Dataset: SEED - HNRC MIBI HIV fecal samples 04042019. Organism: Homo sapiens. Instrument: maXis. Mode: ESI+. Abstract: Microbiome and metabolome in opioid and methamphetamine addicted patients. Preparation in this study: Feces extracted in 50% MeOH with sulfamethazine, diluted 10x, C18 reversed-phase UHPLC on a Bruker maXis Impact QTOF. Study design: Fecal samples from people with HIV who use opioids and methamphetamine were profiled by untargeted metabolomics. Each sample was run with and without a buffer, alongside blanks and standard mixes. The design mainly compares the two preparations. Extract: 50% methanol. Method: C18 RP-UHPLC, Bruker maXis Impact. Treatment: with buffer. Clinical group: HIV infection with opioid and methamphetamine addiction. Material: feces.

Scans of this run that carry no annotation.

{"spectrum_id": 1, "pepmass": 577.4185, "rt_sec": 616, "mz": [127.035,457.364,575.363,577.420], "intensity": [0.146,0.200,0.217,1.000]}

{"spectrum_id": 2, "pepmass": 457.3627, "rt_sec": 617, "mz": [82.944,184.889,188.041,457.361], "intensity": [0.061,0.076,0.055,1.000]}

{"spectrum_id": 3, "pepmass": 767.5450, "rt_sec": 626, "mz": [196.868,216.918,218.923,226.950,405.262,406.265,675.507,708.182,765.151,767.543], "intensity": [0.048,0.091,0.059,0.043,1.000,0.347,0.049,0.042,0.040,0.900]}

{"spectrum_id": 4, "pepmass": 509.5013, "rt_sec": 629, "mz": [80.950,90.977,184.888,216.922,226.211,253.265,254.250,255.252,271.275,281.297,282.282,283.282,299.306,310.314,311.317,507.328,509.507], "intensity": [0.097,0.153,0.129,0.101,0.049,0.127,0.671,0.271,0.150,0.110,1.000,0.133,0.153,0.120,0.100,0.152,0.127]}

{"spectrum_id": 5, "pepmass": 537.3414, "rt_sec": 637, "mz": [199.096,236.239,252.273,264.270,265.274,281.295,282.283,311.294,381.797,408.788,425.212,499.279,537.341], "intensity": [0.010,0.012,0.018,0.103,0.024,0.016,0.067,0.013,0.009,0.013,0.012,0.011,1.000]}

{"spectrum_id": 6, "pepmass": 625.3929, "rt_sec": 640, "mz": [477.989,540.006,558.019,622.029,623.032,625.394], "intensity": [0.060,0.142,0.042,1.000,0.260,0.374]}

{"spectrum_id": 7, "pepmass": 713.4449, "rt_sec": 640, "mz": [158.968,184.892,216.926,713.442], "intensity": [0.030,0.028,0.040,1.000]}

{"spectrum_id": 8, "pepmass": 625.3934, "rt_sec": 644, "mz": [477.994,540.006,558.018,622.030,623.033,625.392], "intensity": [0.046,0.162,0.045,1.000,0.241,0.446]}

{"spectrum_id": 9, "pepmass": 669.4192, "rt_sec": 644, "mz": [90.977,216.920,226.950,669.419], "intensity": [0.018,0.023,0.024,1.000]}

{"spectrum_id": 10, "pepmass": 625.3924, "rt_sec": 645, "mz": [477.988,540.007,558.016,622.029,623.032,625.392], "intensity": [0.055,0.116,0.062,1.000,0.243,0.429]}

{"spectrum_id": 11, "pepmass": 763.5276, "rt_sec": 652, "mz": [101.071,102.075,167.070,226.953,759.572,760.570,761.569], "intensity": [1.000,0.104,0.049,0.051,0.048,0.148,0.070]}

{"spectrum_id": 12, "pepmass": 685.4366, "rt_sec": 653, "mz": [685.436,685.536], "intensity": [1.000,0.005]}

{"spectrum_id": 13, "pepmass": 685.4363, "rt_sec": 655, "mz": [216.922,685.436], "intensity": [0.005,1.000]}

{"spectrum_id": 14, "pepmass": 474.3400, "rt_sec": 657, "mz": [208.044,209.050,471.333,474.342], "intensity": [0.130,0.074,0.015,1.000]}

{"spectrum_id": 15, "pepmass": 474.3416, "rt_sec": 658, "mz": [90.977,208.043,209.051,210.058,471.329,474.341], "intensity": [0.030,0.140,0.084,0.014,0.022,1.000]}

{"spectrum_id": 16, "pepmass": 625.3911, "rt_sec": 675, "mz": [393.974,477.995,540.006,558.014,622.030,623.032,625.391], "intensity": [0.042,0.056,0.114,0.043,1.000,0.287,0.749]}

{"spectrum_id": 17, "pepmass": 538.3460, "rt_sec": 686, "mz": [281.297,282.281,283.283,299.307,300.307,538.344], "intensity": [0.181,1.000,0.197,0.197,0.045,0.519]}

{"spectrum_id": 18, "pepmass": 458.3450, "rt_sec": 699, "mz": [90.977,158.965,458.346], "intensity": [0.052,0.040,1.000]}

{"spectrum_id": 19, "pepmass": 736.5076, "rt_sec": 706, "mz": [226.952,669.426,670.422,713.445,736.508], "intensity": [0.107,0.043,0.063,0.057,1.000]}

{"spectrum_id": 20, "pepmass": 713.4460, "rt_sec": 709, "mz": [226.952,581.370,711.434,713.445], "intensity": [0.033,0.026,0.024,1.000]}

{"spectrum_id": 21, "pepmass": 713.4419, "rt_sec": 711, "mz": [158.965,226.950,235.216,482.548,711.429,713.446], "intensity": [0.054,0.026,0.042,0.030,0.032,1.000]}

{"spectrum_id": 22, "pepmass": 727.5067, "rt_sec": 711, "mz": [216.927,581.377,685.436,686.451,727.503], "intensity": [0.038,0.042,0.138,0.051,1.000]}

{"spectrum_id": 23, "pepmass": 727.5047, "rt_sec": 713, "mz": [158.966,226.951,669.425,685.436,686.446,727.505], "intensity": [0.043,0.070,0.042,0.158,0.056,1.000]}

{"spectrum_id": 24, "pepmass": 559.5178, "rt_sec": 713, "mz": [158.967,559.520], "intensity": [0.075,1.000]}

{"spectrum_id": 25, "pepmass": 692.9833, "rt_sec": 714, "mz": [90.977,132.990,226.953,537.334,625.394,692.985], "intensity": [0.051,0.078,0.082,0.051,0.055,1.000]}

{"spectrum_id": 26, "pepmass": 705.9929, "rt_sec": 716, "mz": [158.966,226.946,277.216,625.398,705.994], "intensity": [0.080,0.074,0.100,0.096,1.000]}
